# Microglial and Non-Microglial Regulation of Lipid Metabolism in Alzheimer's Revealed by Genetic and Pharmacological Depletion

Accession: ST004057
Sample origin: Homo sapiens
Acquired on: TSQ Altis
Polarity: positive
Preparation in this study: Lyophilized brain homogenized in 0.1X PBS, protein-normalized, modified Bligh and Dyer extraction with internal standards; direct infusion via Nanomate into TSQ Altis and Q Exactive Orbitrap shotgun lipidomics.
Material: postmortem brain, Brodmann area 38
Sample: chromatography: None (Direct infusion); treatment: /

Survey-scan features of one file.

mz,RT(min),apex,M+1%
881.5,6.75,1.8e4,-
998.2,6.75,1.3e4,-
639.1,6.76,5.2e4,65
646.5,6.76,4.9e4,-
668.2,6.76,4.8e4,-
913.3,6.76,4.1e4,-
860.5,6.76,3.8e4,-
603.7,6.76,3.2e4,-
906.3,6.76,3.1e4,-
885.5,6.76,3.0e4,-
959.7,6.76,2.1e4,-
972.5,6.76,1.9e4,-
746.9,6.77,6.4e4,-
909.6,6.77,5.2e4,53
654.2,6.77,4.3e4,-
934.8,6.77,4.1e4,-
841.1,6.77,3.9e4,-
988.2,6.77,3.4e4,-
908.8,6.77,3.2e4,-
830.0,6.77,3.2e4,-
964.0,6.77,2.4e4,-
846.9,6.77,2.4e4,-
999.5,6.77,2.0e4,-
726.9,6.79,5.8e4,-
739.0,6.79,4.1e4,-
624.8,6.79,3.6e4,-
862.3,6.79,3.5e4,-
906.8,6.79,3.3e4,-
864.4,6.79,3.3e4,74
926.3,6.79,3.2e4,-
986.6,6.79,3.0e4,92
858.0,6.79,2.4e4,-
905.1,6.79,2.1e4,-
958.2,6.79,1.9e4,-
994.8,6.79,1.7e4,-
723.8,6.80,6.2e4,-
641.7,6.80,5.2e4,-
613.0,6.80,4.3e4,-
723.1,6.80,3.8e4,-
660.8,6.80,3.8e4,-
713.0,6.80,3.7e4,-
866.7,6.80,3.7e4,-
962.3,6.80,2.6e4,90
756.6,6.81,7.2e4,-
643.1,6.81,6.6e4,-
698.9,6.81,6.1e4,60
944.9,6.81,5.1e4,-
648.1,6.81,5.0e4,-
879.7,6.81,4.2e4,86
663.0,6.81,4.2e4,-
730.2,6.81,4.2e4,-
899.7,6.81,3.9e4,-
971.8,6.81,3.8e4,-
882.1,6.81,3.6e4,82
721.6,6.81,3.5e4,-
775.3,6.81,3.5e4,-
699.6,6.81,3.5e4,-
720.7,6.81,3.2e4,-
659.9,6.81,3.2e4,-
910.1,6.81,3.2e4,-
914.6,6.81,3.1e4,-
991.2,6.81,2.8e4,-
952.0,6.81,2.7e4,-
992.8,6.81,2.5e4,-
880.3,6.81,2.4e4,-
855.1,6.81,2.2e4,-
909.2,6.81,2.0e4,-
959.2,6.81,1.9e4,-
989.0,6.81,1.6e4,-
981.8,6.81,1.5e4,-
715.6,6.83,9.9e4,29
724.1,6.83,8.1e4,-
664.9,6.83,7.0e4,-
758.8,6.83,5.9e4,-
791.8,6.83,5.9e4,-
779.7,6.83,5.6e4,-
844.6,6.83,5.3e4,-
616.5,6.83,4.2e4,-
705.2,6.83,4.0e4,-
623.1,6.83,4.0e4,-
799.3,6.83,3.8e4,-
899.1,6.83,3.5e4,-
645.7,6.83,3.5e4,-
610.1,6.83,3.5e4,-
952.5,6.83,3.0e4,-
901.9,6.83,2.6e4,85
943.9,6.83,2.3e4,-
949.4,6.83,2.2e4,-
873.1,6.83,2.0e4,-
842.0,6.83,1.9e4,-
923.0,6.83,1.8e4,-
985.7,6.83,1.7e4,-
696.4,6.84,7.3e4,-
641.3,6.84,7.0e4,-
749.6,6.84,6.3e4,-
750.4,6.84,6.2e4,-
753.1,6.84,6.1e4,-
627.7,6.84,4.7e4,-
710.1,6.84,4.5e4,-
649.3,6.84,4.2e4,-
